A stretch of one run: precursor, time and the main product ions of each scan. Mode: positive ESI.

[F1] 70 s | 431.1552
mz	Intensity (%)
417.1996	100
413.1999	46
310.1816	40
211.0605	32
411.1157	30
381.1645	28
418.2339	27
313.3299	25
414.2327	21
382.1432	19
384.0828	19
411.3719	19
399.3210	17
385.2105	16

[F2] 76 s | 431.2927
mz	Intensity (%)
417.2238	100
203.1285	55
399.2039	39
418.2665	35
400.2762	34
413.1784	34
310.1501	32
179.0760	32
211.0329	27
385.0491	27
413.7804	24
311.1617	23
393.9830	22
334.0491	22

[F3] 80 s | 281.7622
mz	Intensity (%)
180.0312	100
247.2364	52
265.2579	27
153.0367	23
135.1166	13
263.1546	13
177.2076	11
245.1879	10
182.0996	9
149.1019	8
248.1312	7
180.9940	6
151.0981	6
249.0547	6

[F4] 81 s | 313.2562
mz	Intensity (%)
151.1272	100
109.1404	100
295.1454	94
123.1233	78
195.1722	71
277.1173	71
114.0976	62
295.8848	61
207.1074	57
171.0535	57
275.0309	53
239.2311	52
283.8167	50
267.1824	50

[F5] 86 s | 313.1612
mz	Intensity (%)
269.2386	100
295.0438	94
296.2965	64
294.1870	52
297.1469	46
295.3076	44
200.9121	43
137.1546	36
279.0221	36
268.0251	36
237.1598	35
119.1415	33
293.2483	33
241.0222	29

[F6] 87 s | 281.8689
mz	Intensity (%)
180.0609	100
247.2087	35
265.2047	35
263.1506	14
147.1680	10
153.1261	9
177.1745	8
163.1551	7
245.2290	7
139.0827	7
264.1696	7
149.0923	7
181.0219	6
182.0203	6

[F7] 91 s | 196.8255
mz	Intensity (%)
117.1156	100
178.0548	75
123.1253	72
177.0903	70
150.0415	67
176.8967	59
151.0240	54
156.8972	39
137.0831	35
135.9592	32
155.0844	31
133.0417	4
152.0000	3

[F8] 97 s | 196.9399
mz	Intensity (%)
176.7838	100
177.1245	90
118.1245	40
172.8725	29
153.9656	29
180.0523	16
151.0708	16
133.0502	12
165.9906	11
150.0484	3

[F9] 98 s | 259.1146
mz	Intensity (%)
241.0273	100
240.0586	47
173.9356	45
235.8091	43
120.0511	39
230.1958	36
213.2275	36
222.9914	35
257.0992	34
153.0839	33
187.1256	33
206.2094	32
123.0520	31
239.0281	30

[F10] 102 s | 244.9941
mz	Intensity (%)
120.1111	100
199.0521	54
225.0717	53
217.0920	51
215.0183	41
203.8358	35
121.0750	28
187.9758	25
209.1682	23
200.0921	20
151.1155	19
134.9776	18
216.0528	18
185.0769	17

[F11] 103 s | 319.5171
mz	Intensity (%)
301.0930	100
211.0450	24
283.0851	24
290.0293	12
284.1844	9
300.1782	8
302.1126	8
231.0288	8
265.0735	6
258.0673	6
151.0376	5
295.6858	5
267.1090	5
288.1549	5

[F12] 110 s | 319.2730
mz	Intensity (%)
301.0743	100
283.0772	44
211.0624	31
299.2255	22
302.0884	14
231.0584	13
300.2227	11
284.0483	9
265.0864	9
217.1620	8
267.0030	7
221.0218	6
241.0291	6
299.8348	5

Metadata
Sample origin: Fungi
Instrument: amaZon X
Preparation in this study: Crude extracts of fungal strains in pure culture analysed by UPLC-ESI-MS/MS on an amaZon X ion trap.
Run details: method: UPLC-ESI-MS/MS, amaZon X; setting: root endosphere isolate; material: crude extract of pure fungal culture
Study: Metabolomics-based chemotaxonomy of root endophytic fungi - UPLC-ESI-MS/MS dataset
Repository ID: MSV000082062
